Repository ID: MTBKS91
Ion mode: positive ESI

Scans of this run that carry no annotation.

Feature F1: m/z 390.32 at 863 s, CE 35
319.32 5
336.34 100
337.30 3
354.34 41
372.24 21

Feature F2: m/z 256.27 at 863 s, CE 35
88.07 90
97.11 11
102.02 100
116.09 51
130.16 21
144.26 19
158.20 19
172.12 24
186.21 17
200.24 16

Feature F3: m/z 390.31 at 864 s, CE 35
319.33 4
336.36 100
337.30 3
354.35 40
372.25 21

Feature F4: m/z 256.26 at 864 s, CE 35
88.06 95
97.09 11
102.04 100
116.08 45
130.05 25
144.16 18
158.16 16
172.17 17
186.18 21
200.20 15

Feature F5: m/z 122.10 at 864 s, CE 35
81.42 10
93.11 2
94.02 3
95.10 3
102.04 65
104.07 100
105.14 2
106.00 2

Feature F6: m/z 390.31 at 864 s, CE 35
149.16 4
319.39 5
336.40 100
337.37 55
338.35 11
354.37 39
355.37 24
356.37 4
373.25 19
374.28 23

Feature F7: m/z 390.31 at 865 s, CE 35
319.36 5
336.34 100
337.29 3
354.34 39
372.24 21

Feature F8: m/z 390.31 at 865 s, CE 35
149.07 3
319.37 5
336.38 100
337.36 57
338.36 12
354.35 39
355.36 25
356.34 4
373.34 17
374.30 22

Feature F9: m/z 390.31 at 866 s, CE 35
319.33 5
336.36 100
337.31 3
354.33 39
372.22 22

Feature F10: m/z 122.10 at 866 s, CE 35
81.51 8
93.16 6
94.12 3
95.10 4
102.02 66
104.08 100

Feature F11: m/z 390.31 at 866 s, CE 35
149.07 4
319.35 5
336.37 100
337.34 58
338.34 11
354.34 37
355.34 24
356.37 4
373.27 16
374.29 21

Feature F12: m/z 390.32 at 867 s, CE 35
319.34 4
336.35 100
337.33 3
354.36 38
372.24 20

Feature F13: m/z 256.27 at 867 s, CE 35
88.06 86
102.04 100
116.06 53
130.16 24
144.23 20
158.14 20
172.15 17
186.30 19
200.24 17
237.17 13

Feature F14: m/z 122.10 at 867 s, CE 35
81.53 4
93.17 4
94.16 3
101.90 59
104.09 100

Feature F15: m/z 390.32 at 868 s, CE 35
319.32 5
336.37 100
337.30 3
354.34 37
372.27 19

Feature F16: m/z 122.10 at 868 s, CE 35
81.50 8
93.05 3
94.07 4
95.04 3
102.07 58
104.03 100

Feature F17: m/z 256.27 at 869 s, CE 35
88.08 93
102.09 100
116.06 48
130.16 21
144.20 21
158.21 18
172.05 24
200.29 18
237.22 21
238.21 20

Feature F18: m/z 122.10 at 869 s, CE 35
81.43 6
92.97 4
94.04 4
102.15 41
103.99 100
105.11 2

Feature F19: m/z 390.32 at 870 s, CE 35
319.36 5
336.33 100
337.29 3
354.33 34
372.24 18

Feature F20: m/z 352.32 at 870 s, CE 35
317.30 4
334.62 5
335.34 100

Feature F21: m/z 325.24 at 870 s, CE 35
289.27 27
307.24 100

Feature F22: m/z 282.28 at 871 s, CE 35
135.14 3
149.19 4
163.17 4
177.20 3
184.32 4
198.26 3
212.23 3
226.23 4
247.29 58
265.26 100

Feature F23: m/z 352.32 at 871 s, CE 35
317.31 4
334.49 6
335.32 100

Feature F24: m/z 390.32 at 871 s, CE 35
319.33 4
336.35 100
337.32 3
354.31 36
372.23 20

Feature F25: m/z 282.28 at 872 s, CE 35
135.22 4
149.18 4
163.17 4
177.21 3
184.29 3
198.33 4
212.19 3
226.26 3
247.29 58
265.27 100

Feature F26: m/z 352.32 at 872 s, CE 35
317.42 4
334.50 6
335.32 100

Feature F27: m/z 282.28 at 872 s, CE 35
149.16 4
163.28 4
177.25 4
184.28 3
198.23 4
212.27 4
247.25 57
248.27 14
265.24 100
266.24 25

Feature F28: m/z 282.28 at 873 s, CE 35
135.14 3
142.16 3
149.15 3
163.18 4
184.28 3
198.18 4
212.28 3
226.23 3
247.26 59
265.26 100

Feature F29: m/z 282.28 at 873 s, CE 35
135.14 4
149.21 4
163.23 4
177.21 3
198.26 4
212.26 4
247.29 59
248.29 16
265.26 100
266.27 27

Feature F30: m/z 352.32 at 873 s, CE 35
317.34 4
334.52 7
335.33 100

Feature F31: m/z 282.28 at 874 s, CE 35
111.11 3
149.17 4
163.25 3
177.20 3
184.29 3
198.23 4
212.23 4
226.22 3
247.25 60
265.24 100

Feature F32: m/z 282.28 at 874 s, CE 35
149.22 4
163.26 4
177.24 4
184.26 4
198.25 4
212.24 4
247.29 59
248.30 15
265.25 100
266.26 23

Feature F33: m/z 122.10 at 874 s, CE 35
78.99 3
81.42 8
93.05 20
94.09 4
101.97 42
104.00 100
105.09 3

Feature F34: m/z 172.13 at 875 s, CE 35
89.10 2
155.05 100

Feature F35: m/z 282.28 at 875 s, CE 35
135.13 3
149.14 3
151.17 3
163.17 4
170.19 3
177.27 3
198.23 3
212.21 3
247.26 59
265.25 100

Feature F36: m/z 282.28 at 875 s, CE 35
149.17 4
163.17 4
170.22 4
184.16 4
198.21 4
212.25 4
247.28 56
248.29 18
265.26 100
266.26 26

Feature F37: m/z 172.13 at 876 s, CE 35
89.12 2
154.25 6
155.12 100

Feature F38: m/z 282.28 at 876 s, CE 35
135.15 3
149.17 4
163.20 3
170.20 3
177.18 3
184.28 3
198.22 4
212.23 4
247.27 58
265.28 100

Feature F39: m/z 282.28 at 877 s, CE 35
149.19 4
163.23 4
170.21 3
177.29 4
198.23 4
212.22 4
247.28 61
248.28 14
265.23 100
266.24 22

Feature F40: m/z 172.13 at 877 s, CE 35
155.17 100

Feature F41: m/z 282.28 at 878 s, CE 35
135.21 4
149.19 4
163.21 4
184.25 3
198.23 4
212.24 4
247.29 59
248.27 15
265.24 100
266.25 25

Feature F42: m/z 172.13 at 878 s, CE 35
154.06 4
155.17 100

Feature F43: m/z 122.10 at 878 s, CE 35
79.15 6
81.44 7
92.96 15
94.13 11
95.14 4
102.10 53
104.00 100
105.14 4

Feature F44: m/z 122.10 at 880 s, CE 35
79.04 5
81.40 5
93.03 18
94.11 7
95.08 3
102.07 39
104.08 100
105.03 2

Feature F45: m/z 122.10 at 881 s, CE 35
78.92 4
81.38 6
93.01 12
94.02 4
102.12 31
103.98 100
105.11 3

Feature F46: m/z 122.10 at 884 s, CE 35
79.06 3
81.39 7
92.99 10
94.14 6
94.95 3
102.02 32
104.08 100
105.03 2

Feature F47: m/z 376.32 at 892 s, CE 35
234.26 17
249.34 12
250.19 100
340.25 10
341.19 13
344.29 12
357.28 38
358.24 19
359.11 39
360.11 13

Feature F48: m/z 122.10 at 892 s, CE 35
81.37 6
93.03 5
93.99 3
102.02 36
104.00 100

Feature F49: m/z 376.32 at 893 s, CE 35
234.30 25
250.24 100
251.21 15
278.27 12
316.30 13
319.16 13
344.21 9
357.28 32
358.35 23
359.25 27

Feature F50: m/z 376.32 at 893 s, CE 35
234.19 13
249.16 10
250.18 100
251.25 16
330.05 9
333.19 8
357.09 24
358.52 40
359.37 17
360.20 11

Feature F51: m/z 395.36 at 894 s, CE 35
301.30 31
319.30 100
320.28 11
335.38 18
336.34 59
337.32 7
353.38 42
354.37 7
378.33 37
379.34 5

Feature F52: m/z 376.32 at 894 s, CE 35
222.27 10
234.22 9
250.21 100
251.10 8
264.27 9
340.33 8
357.23 29
358.26 27
359.24 16
360.17 17

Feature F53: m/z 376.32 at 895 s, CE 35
234.20 20
250.21 100
251.21 16
278.35 11
319.18 13
333.42 10
341.21 16
357.19 20
358.29 26
359.26 23

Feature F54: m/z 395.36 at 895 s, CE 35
235.28 4
301.30 30
319.31 100
320.29 7
335.39 23
336.34 59
337.32 5
353.37 53
354.36 5
378.34 38

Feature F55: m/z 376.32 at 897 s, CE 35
197.08 13
234.19 14
250.18 100
317.27 13
319.24 13
340.17 19
357.26 39
358.31 39
359.12 41
360.14 43

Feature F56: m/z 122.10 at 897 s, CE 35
81.44 4
93.12 3
94.05 2
101.98 25
104.02 100

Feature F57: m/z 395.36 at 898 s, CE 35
301.30 31
319.32 100
320.36 8
335.39 25
336.34 64
337.31 6
353.36 65
354.37 6
377.43 6
378.33 39

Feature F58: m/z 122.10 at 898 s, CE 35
81.45 5
93.05 4
93.97 3
95.16 2
102.02 32
104.07 100
105.08 2

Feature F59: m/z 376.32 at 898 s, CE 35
156.15 34
250.23 100
319.27 32
340.20 31
341.33 38
357.18 84
358.31 35
359.33 31
360.34 82
361.24 52

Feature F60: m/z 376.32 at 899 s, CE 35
250.19 43
341.23 19
345.21 21
347.28 20
348.25 19
357.18 35
358.14 40
359.22 51
360.17 100
361.16 48

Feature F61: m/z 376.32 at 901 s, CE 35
250.22 49
319.24 15
340.21 16
341.25 15
343.36 13
357.23 34
358.22 40
359.17 63
360.23 100
361.25 50

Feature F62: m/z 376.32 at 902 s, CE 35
156.08 38
250.24 39
317.09 20
319.17 19
345.24 20
357.16 50
358.22 31
359.23 68
360.15 100
361.16 48

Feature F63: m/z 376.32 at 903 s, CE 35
156.15 100
250.18 18
317.18 9
319.25 8
333.28 8
357.23 15
358.28 27
359.15 12
360.14 48
361.26 21

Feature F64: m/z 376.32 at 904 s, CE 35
156.07 100
250.17 12
317.23 9
319.19 10
341.30 11
357.32 22
358.25 31
359.16 35
360.22 42
361.21 13

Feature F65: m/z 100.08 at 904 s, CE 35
58.77 20
59.88 100
65.74 3
66.65 5

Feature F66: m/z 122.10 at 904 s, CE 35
81.37 4
93.22 3
94.07 5
95.11 3
102.09 19
103.98 100
105.10 2

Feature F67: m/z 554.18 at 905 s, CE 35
223.10 2
355.07 23
371.06 100
376.31 4
519.05 12
535.39 6
536.40 4
537.20 3

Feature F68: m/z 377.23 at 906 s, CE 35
156.17 100

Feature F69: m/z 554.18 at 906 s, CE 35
223.09 2
355.05 24
371.04 100
376.30 2
519.05 13
535.43 7
536.43 5
537.16 3

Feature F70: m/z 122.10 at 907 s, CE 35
81.44 2
93.05 3
94.13 3
95.16 3
101.93 15
104.04 100
105.08 3

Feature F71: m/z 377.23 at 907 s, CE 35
156.13 100

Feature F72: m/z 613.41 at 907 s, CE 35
335.36 15
337.31 11
357.24 11
503.45 22
521.43 45
529.33 11
539.41 30
577.43 13
595.48 100
596.51 12

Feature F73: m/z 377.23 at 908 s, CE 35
156.14 100

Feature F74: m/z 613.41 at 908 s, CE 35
333.32 10
335.32 11
337.30 14
414.25 11
503.53 17
521.33 48
539.53 33
569.44 9
595.49 100
596.59 13

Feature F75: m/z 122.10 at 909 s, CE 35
81.48 3
93.14 4
94.11 4
102.02 19
103.99 100
105.05 3

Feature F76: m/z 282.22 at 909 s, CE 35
134.11 100
135.11 9
170.15 8
210.24 27
211.16 75
212.17 11
247.25 8
265.24 17
266.07 2

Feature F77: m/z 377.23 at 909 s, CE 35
156.15 100

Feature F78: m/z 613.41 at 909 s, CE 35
255.37 8
335.22 10
503.40 17
521.45 42
538.41 9
539.53 25
567.46 13
577.51 8
594.40 21
595.48 100

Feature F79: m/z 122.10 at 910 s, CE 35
81.42 4
93.07 2
95.18 2
102.00 18
103.98 100

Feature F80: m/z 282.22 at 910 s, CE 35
134.11 100
135.09 9
170.15 7
210.17 26
211.10 76
212.13 11
247.24 6
265.19 12

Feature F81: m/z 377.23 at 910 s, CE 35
156.17 100

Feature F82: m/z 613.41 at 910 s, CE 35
333.28 10
335.25 9
355.24 15
383.30 12
503.50 11
521.46 22
539.40 26
577.46 10
594.46 29
595.52 100

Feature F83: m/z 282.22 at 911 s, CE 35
134.12 100
135.11 9
170.04 8
210.15 24
211.14 78
212.16 12
247.26 5
265.21 12

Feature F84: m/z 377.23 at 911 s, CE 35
156.08 100

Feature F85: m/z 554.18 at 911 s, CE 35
223.07 3
355.07 26
371.03 100
519.01 13
535.38 2
536.36 3
537.09 3

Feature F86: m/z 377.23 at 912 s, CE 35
156.05 100

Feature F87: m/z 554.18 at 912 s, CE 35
223.08 3
355.08 25
371.06 100
519.02 12
535.44 3
536.37 3
537.13 4

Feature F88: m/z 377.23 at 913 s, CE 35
156.11 100

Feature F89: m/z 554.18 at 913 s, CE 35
223.05 3
355.07 24
371.05 100
519.01 13
535.37 4
536.65 5

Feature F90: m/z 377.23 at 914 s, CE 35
156.10 100

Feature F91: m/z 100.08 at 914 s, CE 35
58.69 24
59.86 100

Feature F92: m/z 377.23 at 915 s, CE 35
156.18 100

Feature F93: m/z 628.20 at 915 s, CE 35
207.08 10
223.09 25
267.02 16
281.08 5
341.03 5
355.08 85
371.06 100
429.03 15
445.04 41
593.09 16

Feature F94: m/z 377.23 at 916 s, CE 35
156.18 100

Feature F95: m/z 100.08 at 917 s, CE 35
58.48 13
59.15 11
59.96 100
63.41 3
65.23 3
65.97 2
66.88 3

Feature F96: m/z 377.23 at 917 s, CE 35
156.14 100

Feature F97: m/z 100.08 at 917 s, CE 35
58.96 22
59.87 100
64.42 2
65.33 3
66.12 2
66.82 3

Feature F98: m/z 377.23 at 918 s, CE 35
156.15 100

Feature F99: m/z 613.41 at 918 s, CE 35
277.24 9
354.54 9
502.41 15
520.46 41
521.44 18
528.42 10
538.54 38
539.59 9
594.50 100
595.45 57

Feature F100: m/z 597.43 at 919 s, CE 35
241.17 2
523.39 100
524.39 26
578.39 5
579.44 50
580.41 14

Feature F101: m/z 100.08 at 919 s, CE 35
58.66 45
59.96 100
62.92 3
63.91 2
65.11 5
66.11 4
66.93 6
67.81 4

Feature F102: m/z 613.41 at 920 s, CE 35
502.52 18
520.48 49
521.50 18
538.38 40
539.39 16
542.49 12
576.33 14
594.42 100
595.43 51
596.44 21

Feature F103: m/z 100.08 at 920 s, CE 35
58.82 21
59.89 100
65.38 3
66.30 2
67.10 2

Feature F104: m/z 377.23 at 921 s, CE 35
156.09 100

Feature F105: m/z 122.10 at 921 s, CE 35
94.14 2
101.95 10
104.09 100

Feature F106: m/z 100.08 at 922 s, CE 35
58.84 29
59.95 100
62.98 2
64.03 3
65.44 3

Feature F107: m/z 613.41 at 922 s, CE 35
277.37 20
354.98 27
357.08 20
520.55 39
521.45 19
538.44 28
539.42 26
594.41 100
595.42 63
596.41 20

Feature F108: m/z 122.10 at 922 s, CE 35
93.15 3
102.01 8
104.13 100

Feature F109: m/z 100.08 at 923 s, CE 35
58.84 30
59.85 100
64.45 2
65.56 2

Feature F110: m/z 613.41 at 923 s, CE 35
357.18 37
397.32 20
502.53 24
520.58 39
521.39 24
538.50 30
539.46 33
594.49 100
595.44 85
596.40 32

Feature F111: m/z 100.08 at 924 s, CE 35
58.86 29
59.95 100
63.53 2
65.33 4
66.14 4
66.98 4

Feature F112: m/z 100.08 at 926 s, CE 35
58.86 24
59.97 100
63.35 4
64.35 4
65.36 8
66.61 11
67.56 4

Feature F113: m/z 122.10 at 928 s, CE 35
93.14 4
102.08 7
104.14 100

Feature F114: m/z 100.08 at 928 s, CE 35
58.81 29
59.83 100

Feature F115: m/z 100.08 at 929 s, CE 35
58.87 38
59.97 100
62.37 3
63.42 5
64.45 5
65.29 8
66.14 10
66.87 10
67.72 7

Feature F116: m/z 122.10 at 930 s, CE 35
81.49 2
93.12 4
94.11 2
102.02 6
104.09 100
104.88 2

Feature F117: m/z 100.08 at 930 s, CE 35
58.82 25
59.83 100
66.55 3

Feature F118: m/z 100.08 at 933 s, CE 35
58.78 30
59.93 100
65.18 2
66.10 4
67.17 2
